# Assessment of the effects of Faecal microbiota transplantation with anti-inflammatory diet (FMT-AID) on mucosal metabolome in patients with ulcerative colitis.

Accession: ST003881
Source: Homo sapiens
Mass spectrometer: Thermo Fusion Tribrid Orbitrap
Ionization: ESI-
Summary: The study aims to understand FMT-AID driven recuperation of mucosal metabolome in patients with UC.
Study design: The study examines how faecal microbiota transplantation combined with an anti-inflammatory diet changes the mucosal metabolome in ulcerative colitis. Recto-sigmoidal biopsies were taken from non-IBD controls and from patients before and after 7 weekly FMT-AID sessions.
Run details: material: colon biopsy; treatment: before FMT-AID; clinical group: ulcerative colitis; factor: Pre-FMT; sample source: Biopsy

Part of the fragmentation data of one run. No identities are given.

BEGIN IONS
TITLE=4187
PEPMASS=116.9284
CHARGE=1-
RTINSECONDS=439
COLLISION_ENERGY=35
71.0500 3
73.0292 7
99.9255 100
100.9257 2
116.9282 93
END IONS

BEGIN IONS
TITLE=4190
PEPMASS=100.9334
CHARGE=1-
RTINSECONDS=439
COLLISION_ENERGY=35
57.0344 41
83.9306 40
100.9334 100
END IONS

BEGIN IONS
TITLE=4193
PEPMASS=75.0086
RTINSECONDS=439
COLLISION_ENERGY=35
57.6253 9
75.0085 100
END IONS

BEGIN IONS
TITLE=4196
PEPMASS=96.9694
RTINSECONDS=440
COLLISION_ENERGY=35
59.0419 3
78.9588 100
79.9571 56
END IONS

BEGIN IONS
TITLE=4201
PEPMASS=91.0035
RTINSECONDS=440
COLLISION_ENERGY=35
53.7056 73
54.0944 94
66.4263 83
68.9775 78
69.7851 86
72.2813 91
82.5098 100
88.1042 85
END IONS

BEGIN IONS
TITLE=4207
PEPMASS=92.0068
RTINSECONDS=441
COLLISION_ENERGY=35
53.0554 100
54.2651 80
67.3042 87
70.5632 77
70.9199 95
END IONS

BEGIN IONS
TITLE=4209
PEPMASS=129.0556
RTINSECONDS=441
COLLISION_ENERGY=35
51.0643 6
61.9881 8
85.0293 8
97.9311 9
98.9389 100
END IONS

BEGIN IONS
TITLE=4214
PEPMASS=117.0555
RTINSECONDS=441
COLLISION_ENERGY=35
71.0500 3
73.0292 8
99.9255 100
100.9257 3
END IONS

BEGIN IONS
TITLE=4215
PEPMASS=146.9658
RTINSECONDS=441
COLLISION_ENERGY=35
57.9116 2
60.0754 2
61.9881 100
79.9930 2
101.0240 3
102.9317 5
107.9506 2
115.1015 2
120.1190 2
130.8691 2
END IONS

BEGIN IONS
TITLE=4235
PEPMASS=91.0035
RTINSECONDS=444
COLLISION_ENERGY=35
53.4216 91
54.0393 100
54.0942 84
54.8057 88
59.2922 82
78.4271 89
78.4507 94
82.9555 87
84.7661 93
85.5667 88
END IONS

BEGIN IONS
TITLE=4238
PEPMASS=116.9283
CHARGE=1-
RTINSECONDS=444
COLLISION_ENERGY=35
71.0500 3
73.0292 8
99.9255 100
100.9256 3
116.9282 93
END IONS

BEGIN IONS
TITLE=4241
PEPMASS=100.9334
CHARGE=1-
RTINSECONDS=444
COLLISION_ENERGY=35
57.0344 28
63.9253 26
73.0292 24
83.9307 48
100.9333 100
END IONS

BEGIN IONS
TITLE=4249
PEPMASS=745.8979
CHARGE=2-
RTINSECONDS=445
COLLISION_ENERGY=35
127.0513 21
128.0350 100
130.0870 96
173.5335 56
173.5430 81
188.1189 25
201.1245 24
204.1139 22
232.1089 100
252.1470 37
END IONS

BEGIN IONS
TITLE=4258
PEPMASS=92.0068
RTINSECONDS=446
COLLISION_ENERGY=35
54.7583 96
57.5164 98
66.7907 97
81.8785 100
END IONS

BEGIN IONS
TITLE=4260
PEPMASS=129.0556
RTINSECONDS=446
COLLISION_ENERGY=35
61.9881 7
85.0293 13
90.9342 6
97.9308 13
98.9389 100
END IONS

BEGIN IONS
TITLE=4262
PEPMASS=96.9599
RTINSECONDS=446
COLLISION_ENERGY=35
59.9820 2
60.0275 2
78.9588 82
79.9571 40
84.9969 2
96.9598 100
END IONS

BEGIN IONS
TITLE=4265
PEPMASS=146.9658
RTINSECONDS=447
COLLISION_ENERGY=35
58.0407 2
61.9881 100
70.0866 2
72.0638 2
73.9371 2
102.9318 5
110.8708 2
END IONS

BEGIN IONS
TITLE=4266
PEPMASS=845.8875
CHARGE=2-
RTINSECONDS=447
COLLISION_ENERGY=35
73.0405 24
109.0167 41
113.0718 22
115.0510 100
145.0616 30
181.0980 53
225.0880 32
339.1673 24
384.2042 22
402.2146 48
END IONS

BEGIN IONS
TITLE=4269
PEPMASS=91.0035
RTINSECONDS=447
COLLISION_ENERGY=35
56.9853 100
60.6594 86
66.6263 98
69.9105 79
74.5076 94
75.2680 82
82.1181 85
85.5075 98
85.8392 87
END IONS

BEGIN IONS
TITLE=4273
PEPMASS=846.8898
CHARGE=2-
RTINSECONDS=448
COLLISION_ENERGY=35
73.0405 20
96.0089 24
109.0167 39
113.0718 24
115.0510 100
145.0616 32
181.0980 52
225.0880 31
339.1669 27
402.2150 37
END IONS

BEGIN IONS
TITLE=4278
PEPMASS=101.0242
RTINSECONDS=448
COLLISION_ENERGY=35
51.8964 45
53.9237 46
57.0342 88
73.9707 46
77.9263 55
83.9306 100
END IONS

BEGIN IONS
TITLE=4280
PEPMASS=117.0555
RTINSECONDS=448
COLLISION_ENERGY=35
71.0500 3
73.0293 7
99.9255 100
100.9257 2
END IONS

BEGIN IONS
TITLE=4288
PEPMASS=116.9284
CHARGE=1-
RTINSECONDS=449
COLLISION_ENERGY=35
71.0500 3
73.0292 8
99.9255 100
100.9257 3
116.9283 83
END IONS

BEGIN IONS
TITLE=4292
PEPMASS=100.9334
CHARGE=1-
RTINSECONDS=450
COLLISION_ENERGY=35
50.9193 25
55.9148 26
83.9306 48
100.9333 100
END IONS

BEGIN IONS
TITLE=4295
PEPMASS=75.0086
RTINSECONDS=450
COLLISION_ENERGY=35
72.9452 7
75.0085 100
END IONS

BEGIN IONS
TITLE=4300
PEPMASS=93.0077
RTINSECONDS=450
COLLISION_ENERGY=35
51.4677 96
54.7681 86
74.6978 100
74.7745 87
79.5282 87
80.3971 86
86.2074 89
END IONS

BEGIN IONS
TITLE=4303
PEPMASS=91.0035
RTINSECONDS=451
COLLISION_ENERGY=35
56.7052 100
58.3911 93
79.6442 98
END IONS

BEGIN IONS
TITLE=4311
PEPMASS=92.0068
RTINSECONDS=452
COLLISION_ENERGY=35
56.1400 89
89.0007 100
END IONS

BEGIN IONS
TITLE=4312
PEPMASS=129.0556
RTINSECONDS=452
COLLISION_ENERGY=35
58.9136 5
61.9881 12
85.0293 7
97.9311 8
98.9389 100
END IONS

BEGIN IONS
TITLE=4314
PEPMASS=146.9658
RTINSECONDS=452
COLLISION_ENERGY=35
59.1857 2
61.9881 100
81.5608 3
93.3729 2
101.0243 2
102.9319 6
115.7487 2
118.4689 2
128.4859 3
130.8210 2
END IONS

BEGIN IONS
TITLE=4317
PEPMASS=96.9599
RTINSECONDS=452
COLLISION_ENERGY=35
58.5949 3
63.1344 3
66.1127 2
66.7960 2
75.8127 2
78.9588 81
79.9571 42
96.9598 100
END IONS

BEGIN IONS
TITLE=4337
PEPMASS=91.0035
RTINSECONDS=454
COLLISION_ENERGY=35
50.5855 95
56.7672 96
59.3575 90
60.7697 92
62.0338 100
63.7117 93
64.8745 89
65.7006 87
78.5689 91
87.3429 87
END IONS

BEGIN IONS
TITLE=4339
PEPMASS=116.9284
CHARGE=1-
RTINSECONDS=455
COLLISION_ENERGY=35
71.0499 3
73.0292 8
99.9255 100
100.9257 3
116.9282 89
END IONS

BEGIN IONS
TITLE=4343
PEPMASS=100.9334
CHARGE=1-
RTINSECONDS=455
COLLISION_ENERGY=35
57.0345 26
83.9306 43
100.9335 100
END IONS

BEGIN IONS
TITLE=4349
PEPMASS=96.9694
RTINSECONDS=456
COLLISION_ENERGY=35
78.9588 100
79.9571 50
89.1093 3
END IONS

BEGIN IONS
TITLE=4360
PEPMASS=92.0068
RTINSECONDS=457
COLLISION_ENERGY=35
51.0795 100
55.3833 76
55.5536 80
59.4540 81
78.9521 80
79.7093 90
84.7589 76
86.8043 82
END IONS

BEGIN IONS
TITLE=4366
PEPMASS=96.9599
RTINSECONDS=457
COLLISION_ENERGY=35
51.4312 2
54.1387 3
57.1381 3
72.4323 2
78.9588 88
79.9570 45
81.8573 3
88.7678 3
96.9598 100
END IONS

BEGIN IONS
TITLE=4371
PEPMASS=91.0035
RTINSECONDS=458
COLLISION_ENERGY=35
51.0325 99
58.3198 88
66.4812 100
69.8337 88
73.0458 91
80.1189 97
END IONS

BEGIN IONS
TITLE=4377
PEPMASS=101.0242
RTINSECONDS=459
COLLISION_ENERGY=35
83.9306 100
101.0244 56
END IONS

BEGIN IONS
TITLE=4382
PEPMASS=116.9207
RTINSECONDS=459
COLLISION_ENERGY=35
71.0500 3
73.0293 7
99.9255 100
100.9257 2
END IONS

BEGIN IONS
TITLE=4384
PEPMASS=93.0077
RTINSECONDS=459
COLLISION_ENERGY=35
50.8348 78
55.0291 82
56.6313 91
61.1282 90
61.9176 80
71.3019 100
82.1628 86
89.8506 87
END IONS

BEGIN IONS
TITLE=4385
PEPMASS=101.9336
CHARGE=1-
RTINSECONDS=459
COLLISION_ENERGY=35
51.7360 88
61.1695 100
62.0114 84
62.5852 86
70.8783 90
75.1347 93
85.5616 96
90.6774 90
END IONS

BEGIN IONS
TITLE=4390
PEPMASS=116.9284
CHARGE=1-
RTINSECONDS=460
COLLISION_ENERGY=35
71.0500 3
73.0292 8
99.9255 100
100.9258 2
116.9283 85
END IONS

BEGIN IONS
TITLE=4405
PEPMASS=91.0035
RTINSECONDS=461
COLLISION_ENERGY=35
54.7139 73
57.6361 100
59.4020 90
65.8234 79
66.6572 71
72.9535 77
81.2019 87
87.1504 69
END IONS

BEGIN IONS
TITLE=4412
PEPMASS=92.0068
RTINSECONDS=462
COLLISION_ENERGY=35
51.8171 79
66.1102 92
71.3714 85
71.4780 70
71.8541 86
76.8737 83
77.5321 100
77.6017 78
78.0639 76
END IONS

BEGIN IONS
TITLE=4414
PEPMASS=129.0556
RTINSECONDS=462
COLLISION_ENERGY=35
53.0134 5
75.0067 5
85.0291 9
97.9312 10
98.9389 100
129.0557 7
END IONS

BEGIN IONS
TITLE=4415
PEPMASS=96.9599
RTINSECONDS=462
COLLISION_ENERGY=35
65.9112 3
78.9588 92
79.9570 43
96.9598 100
END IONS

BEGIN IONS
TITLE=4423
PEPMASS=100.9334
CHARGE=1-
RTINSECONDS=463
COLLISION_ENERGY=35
57.0115 28
57.0343 32
59.9789 25
66.9683 23
69.0517 25
83.9307 48
100.9333 100
END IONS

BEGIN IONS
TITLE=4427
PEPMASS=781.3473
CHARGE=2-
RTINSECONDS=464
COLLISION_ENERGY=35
87.0561 36
96.0088 28
109.0167 50
129.0666 91
173.5323 57
173.5431 100
181.0979 56
225.0877 38
311.1725 32
339.1669 22
END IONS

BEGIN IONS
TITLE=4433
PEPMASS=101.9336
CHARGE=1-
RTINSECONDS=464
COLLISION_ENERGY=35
51.1779 93
57.4036 100
59.2552 96
69.2870 100
93.5140 96
END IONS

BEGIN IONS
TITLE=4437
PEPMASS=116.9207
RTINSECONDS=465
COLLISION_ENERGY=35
71.0500 3
73.0292 6
99.9255 100
100.9257 2
END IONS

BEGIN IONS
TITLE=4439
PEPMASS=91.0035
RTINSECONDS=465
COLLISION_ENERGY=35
52.0645 93
67.2557 100
END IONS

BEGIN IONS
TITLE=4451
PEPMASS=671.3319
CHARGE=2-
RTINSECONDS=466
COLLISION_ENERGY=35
96.0089 23
114.0193 13
114.0558 100
127.0513 11
128.0350 15
173.5327 9
173.5421 30
241.0933 15
295.1388 7
406.2005 11
END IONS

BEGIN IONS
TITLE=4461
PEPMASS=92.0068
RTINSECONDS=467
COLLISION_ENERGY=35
51.1229 75
52.5107 84
53.1795 90
56.3196 100
57.8189 83
63.9042 80
64.3826 79
74.3198 86
77.9615 96
83.5580 94
END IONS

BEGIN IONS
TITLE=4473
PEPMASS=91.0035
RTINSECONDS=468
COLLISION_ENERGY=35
51.3145 100
59.3227 73
83.2763 78
86.8924 75
END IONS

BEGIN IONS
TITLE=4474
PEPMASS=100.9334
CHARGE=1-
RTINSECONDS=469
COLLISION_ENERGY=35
61.0581 26
61.9046 26
66.9224 25
73.0536 26
74.9636 24
83.9306 58
89.0606 28
100.9335 100
END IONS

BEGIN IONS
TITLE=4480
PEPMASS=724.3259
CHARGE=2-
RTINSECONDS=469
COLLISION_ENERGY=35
73.0405 22
96.0088 15
113.0717 21
115.0510 100
145.0615 28
164.0715 29
173.5384 15
181.0980 33
339.1674 20
403.1984 20
END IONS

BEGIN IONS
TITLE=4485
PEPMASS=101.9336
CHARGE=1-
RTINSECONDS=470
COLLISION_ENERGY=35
51.1413 95
61.3895 91
66.7520 75
76.7179 86
77.8390 96
84.5291 80
93.0763 81
97.1390 99
101.9337 100
END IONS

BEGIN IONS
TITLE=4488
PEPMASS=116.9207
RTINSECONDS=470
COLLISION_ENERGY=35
73.0292 6
99.9255 100
100.9258 3
END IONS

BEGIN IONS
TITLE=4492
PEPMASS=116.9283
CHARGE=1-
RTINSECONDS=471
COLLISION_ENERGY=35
71.0499 2
73.0292 7
99.9255 100
100.9257 2
116.9282 83
END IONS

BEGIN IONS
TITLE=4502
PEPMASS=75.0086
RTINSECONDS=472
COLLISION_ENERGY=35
54.2297 8
64.3903 8
66.0825 8
69.4876 7
75.0085 100
END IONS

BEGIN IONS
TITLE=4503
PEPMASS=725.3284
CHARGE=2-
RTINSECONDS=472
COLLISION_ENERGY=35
73.0405 18
113.0719 22
115.0510 100
128.0352 16
145.0616 22
164.0715 39
173.5347 32
173.5441 20
181.0979 32
339.1669 23
END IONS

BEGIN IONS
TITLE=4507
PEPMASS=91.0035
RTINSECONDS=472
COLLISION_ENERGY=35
53.5659 91
58.0659 86
58.4060 83
58.4879 100
77.1782 87
END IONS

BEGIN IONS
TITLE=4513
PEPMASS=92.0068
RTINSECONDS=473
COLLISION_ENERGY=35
50.0344 77
51.5093 83
52.0081 86
55.7268 97
56.0014 75
70.8447 100
75.8439 76
89.4730 78
END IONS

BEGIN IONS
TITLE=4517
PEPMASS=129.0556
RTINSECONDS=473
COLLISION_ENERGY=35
59.0011 5
59.0529 4
61.9881 8
85.0292 9
97.9314 6
98.9389 100
101.0240 5
129.0554 5
END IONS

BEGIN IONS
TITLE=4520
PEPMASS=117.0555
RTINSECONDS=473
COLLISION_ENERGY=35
71.0500 3
73.0293 7
99.9255 100
100.9257 4
END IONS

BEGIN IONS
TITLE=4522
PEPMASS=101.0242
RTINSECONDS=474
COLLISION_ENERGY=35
57.0343 100
83.9305 85
END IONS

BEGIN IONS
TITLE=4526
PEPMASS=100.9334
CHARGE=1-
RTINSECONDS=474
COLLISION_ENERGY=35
57.0345 32
83.9307 41
86.0004 21
98.0467 23
100.9334 100
END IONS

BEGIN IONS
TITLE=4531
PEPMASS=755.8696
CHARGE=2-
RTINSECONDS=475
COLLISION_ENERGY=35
96.0087 15
113.0354 23
144.0777 24
173.5414 64
203.0824 45
231.1253 17
348.1673 64
378.1782 23
395.1939 36
412.2200 100
END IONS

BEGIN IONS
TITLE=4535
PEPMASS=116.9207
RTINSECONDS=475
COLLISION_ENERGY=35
71.0500 2
73.0293 7
99.9255 100
100.9256 3
END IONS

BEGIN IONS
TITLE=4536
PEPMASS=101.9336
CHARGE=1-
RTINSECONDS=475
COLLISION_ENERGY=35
52.1691 91
52.6236 93
55.4768 87
59.2132 100
70.8305 95
END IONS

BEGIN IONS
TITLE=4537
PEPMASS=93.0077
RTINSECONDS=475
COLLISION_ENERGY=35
55.9666 91
81.1799 100
END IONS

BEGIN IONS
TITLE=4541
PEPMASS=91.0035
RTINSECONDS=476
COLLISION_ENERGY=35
55.9863 72
57.5843 100
64.9501 90
83.3524 76
END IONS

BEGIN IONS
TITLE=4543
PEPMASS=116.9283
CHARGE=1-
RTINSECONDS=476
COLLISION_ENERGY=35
71.0500 3
73.0292 6
99.9255 100
100.9258 2
116.9282 83
END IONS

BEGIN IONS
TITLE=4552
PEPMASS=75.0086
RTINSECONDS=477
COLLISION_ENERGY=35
51.3856 10
63.8226 10
75.0085 100
END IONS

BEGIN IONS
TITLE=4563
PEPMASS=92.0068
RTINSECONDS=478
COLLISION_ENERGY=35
50.4762 76
67.1768 80
67.3849 93
70.8869 80
70.9016 100
80.5079 81
80.6292 83
88.7443 81
END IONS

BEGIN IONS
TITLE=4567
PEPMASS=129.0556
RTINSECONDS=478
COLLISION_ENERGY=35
53.9617 4
64.9934 4
76.0250 5
81.9361 5
85.0293 9
93.0946 4
93.1102 4
97.9310 7
98.9389 100
END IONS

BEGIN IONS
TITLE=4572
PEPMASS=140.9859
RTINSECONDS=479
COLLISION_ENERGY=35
51.0631 89
55.0548 97
59.0134 95
73.9002 100
END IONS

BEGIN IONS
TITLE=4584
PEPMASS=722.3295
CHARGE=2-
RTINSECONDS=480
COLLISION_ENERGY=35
96.0089 9
128.0352 15
173.5352 17
196.0610 8
197.1295 32
207.0410 8
240.1352 22
241.1192 100
394.2098 20
437.2040 10
END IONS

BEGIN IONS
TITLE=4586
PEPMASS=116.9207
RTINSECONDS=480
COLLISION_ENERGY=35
71.0500 3
73.0292 6
99.9255 100
100.9257 3
END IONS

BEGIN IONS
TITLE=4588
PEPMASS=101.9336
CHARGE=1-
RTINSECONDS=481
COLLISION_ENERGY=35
54.2291 84
55.4510 100
55.7636 86
56.6146 85
58.7970 84
76.6501 87
77.4318 93
83.7347 87
END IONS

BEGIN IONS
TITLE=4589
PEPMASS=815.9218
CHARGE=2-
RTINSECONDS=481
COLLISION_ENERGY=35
114.0558 5
124.0402 6
127.0510 12
128.0350 100
145.0980 25
167.0459 6
173.5363 11
184.1087 4
212.1402 16
256.1302 37
END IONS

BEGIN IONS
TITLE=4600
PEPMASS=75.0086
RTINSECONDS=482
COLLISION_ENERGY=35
75.0085 100
END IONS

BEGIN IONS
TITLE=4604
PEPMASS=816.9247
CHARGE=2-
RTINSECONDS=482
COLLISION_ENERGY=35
124.0400 8
127.0512 9
128.0350 100
129.0385 9
145.0980 22
173.5332 18
173.5428 36
212.1403 20
256.1302 36
257.1334 7
END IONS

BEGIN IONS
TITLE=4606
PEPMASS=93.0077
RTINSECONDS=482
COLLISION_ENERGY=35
52.6439 92
57.4486 96
74.1865 94
83.8418 100
85.3868 96
END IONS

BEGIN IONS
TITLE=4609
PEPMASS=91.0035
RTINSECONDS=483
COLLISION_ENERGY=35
75.0466 100
87.5830 99
END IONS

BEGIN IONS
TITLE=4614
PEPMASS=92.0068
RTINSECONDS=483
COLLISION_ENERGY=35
64.3660 100
64.7485 89
86.6054 84
END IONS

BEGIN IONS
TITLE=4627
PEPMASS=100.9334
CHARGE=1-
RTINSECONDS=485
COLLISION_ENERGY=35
79.0882 25
83.9306 55
100.9334 100
END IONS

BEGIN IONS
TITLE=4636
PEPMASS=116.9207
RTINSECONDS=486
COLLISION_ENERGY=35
71.0500 3
73.0293 7
99.9255 100
100.9256 2
END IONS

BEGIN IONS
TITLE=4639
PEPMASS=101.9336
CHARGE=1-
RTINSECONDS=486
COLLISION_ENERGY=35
51.0650 96
79.9164 80
95.0705 100
END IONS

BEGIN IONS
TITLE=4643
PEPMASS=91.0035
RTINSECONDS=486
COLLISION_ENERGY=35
54.8968 93
63.6931 100
86.0585 93
END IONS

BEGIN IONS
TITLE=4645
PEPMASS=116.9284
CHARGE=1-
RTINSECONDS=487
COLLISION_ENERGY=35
71.0500 3
73.0292 6
99.9255 100
100.9254 4
116.9282 89
END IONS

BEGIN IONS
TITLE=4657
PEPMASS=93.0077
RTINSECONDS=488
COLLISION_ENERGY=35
68.1958 78
85.7015 100
END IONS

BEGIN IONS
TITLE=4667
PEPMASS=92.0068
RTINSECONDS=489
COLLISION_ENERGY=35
50.3196 95
51.4342 90
53.4403 95
85.6338 100
89.7275 92
END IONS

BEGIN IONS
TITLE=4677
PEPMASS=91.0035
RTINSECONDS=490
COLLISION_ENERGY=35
57.9215 100
66.8495 98
73.8152 93
END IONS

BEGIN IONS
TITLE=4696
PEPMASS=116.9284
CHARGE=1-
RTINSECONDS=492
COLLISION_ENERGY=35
71.0500 3
73.0292 7
99.9255 100
100.9255 4
116.9282 89
END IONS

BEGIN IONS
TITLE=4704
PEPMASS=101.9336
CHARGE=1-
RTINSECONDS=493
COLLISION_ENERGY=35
50.5917 84
57.6299 99
62.7470 88
71.4722 99
79.9898 100
85.6842 90
87.2597 97
97.8704 87
END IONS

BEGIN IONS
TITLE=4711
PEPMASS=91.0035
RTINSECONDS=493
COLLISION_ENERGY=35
58.4085 90
64.2211 79
67.5486 75
69.7056 100
85.7982 73
END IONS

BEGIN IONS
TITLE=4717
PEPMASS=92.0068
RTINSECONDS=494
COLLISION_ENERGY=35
53.0103 92
56.9233 100
62.0199 83
63.0056 81
67.9847 89
71.9334 91
72.0534 87
79.0169 81
79.9320 86
88.9641 88
END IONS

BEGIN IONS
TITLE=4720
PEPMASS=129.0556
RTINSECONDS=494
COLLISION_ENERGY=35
57.0633 4
58.9793 4
58.9862 4
61.9882 4
72.9651 4
81.9362 4
85.0294 7
97.9311 9
98.9389 100
129.0554 4
END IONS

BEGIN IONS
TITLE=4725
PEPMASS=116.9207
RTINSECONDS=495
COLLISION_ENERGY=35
71.0500 2
73.0292 7
99.9255 100
100.9257 3
END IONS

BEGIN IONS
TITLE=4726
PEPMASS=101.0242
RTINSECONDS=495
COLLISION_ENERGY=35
83.9306 100
101.0241 68
END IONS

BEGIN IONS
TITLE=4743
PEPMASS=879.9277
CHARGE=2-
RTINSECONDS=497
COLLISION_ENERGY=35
144.0776 69
149.9738 14
149.9825 18
149.9904 18
173.5350 30
185.0717 18
203.0826 74
231.1246 16
348.1674 100
378.1777 14
END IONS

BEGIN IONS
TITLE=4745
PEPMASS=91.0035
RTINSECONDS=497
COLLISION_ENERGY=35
51.2877 84
51.7293 89
55.8641 100
58.1507 73
58.3318 70
66.5689 91
67.6500 82
77.4183 85
80.5945 84
END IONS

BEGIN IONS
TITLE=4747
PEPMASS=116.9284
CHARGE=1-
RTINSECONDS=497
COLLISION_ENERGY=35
73.0293 7
99.9255 100
100.9258 3
116.9282 88
END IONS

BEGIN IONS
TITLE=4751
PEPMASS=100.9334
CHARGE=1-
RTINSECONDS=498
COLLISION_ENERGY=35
58.9289 24
83.9305 42
100.9334 100
END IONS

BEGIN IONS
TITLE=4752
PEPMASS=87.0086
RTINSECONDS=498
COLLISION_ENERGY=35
50.8082 27
56.5608 30
58.9618 31
61.0957 27
61.2324 34
62.6040 27
64.3692 31
73.6019 29
77.5270 30
87.0086 100
END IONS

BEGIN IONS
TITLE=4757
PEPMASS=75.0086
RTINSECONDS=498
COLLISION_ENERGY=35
51.2407 10
53.2543 10
56.6322 9
57.6379 10
59.7731 13
75.0085 100
END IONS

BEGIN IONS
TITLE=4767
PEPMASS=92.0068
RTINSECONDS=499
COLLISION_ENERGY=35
50.6478 88
56.7622 100
57.9251 82
76.0296 85
END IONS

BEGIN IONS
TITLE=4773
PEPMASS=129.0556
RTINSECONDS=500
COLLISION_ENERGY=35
81.0953 4
84.9846 4
85.0292 5
97.9310 5
98.9389 100
END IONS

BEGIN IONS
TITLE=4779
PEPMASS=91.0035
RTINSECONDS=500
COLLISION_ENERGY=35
64.8897 76
67.0057 100
70.9388 98
75.0374 80
END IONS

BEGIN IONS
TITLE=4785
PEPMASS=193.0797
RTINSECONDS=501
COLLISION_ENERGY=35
75.0237 8
102.9333 8
107.0499 4
119.0499 10
121.0292 100
121.0656 47
134.0370 4
147.0084 11
147.0449 3
149.0605 9
END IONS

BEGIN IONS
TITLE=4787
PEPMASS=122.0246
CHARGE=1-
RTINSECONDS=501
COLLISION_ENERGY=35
61.9880 34
92.0266 53
94.0296 87
122.0246 100
END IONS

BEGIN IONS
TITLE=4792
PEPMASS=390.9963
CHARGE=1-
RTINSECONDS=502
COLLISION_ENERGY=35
78.9589 5
118.9661 7
133.0184 4
146.9609 74
146.9971 25
174.9559 23
174.9923 100
207.1388 3
317.8399 4
323.0084 14
END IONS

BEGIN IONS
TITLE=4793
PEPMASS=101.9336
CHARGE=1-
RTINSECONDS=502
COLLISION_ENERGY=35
50.1272 100
59.0951 81
67.1088 84
END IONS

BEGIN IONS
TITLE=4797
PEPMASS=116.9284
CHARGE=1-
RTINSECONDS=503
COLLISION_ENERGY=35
71.0500 3
73.0293 7
99.9255 100
100.9257 3
116.9282 89
END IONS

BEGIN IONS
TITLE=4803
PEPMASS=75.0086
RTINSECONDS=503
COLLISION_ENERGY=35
50.1630 13
50.8233 10
55.2904 10
55.9037 11
57.3322 10
61.5680 9
68.4782 10
75.0085 100
END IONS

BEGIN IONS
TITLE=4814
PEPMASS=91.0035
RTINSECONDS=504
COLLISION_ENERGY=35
50.4024 81
64.1495 87
64.9667 100
69.8244 100
75.2361 73
75.2726 77
80.2811 76
87.5309 81
END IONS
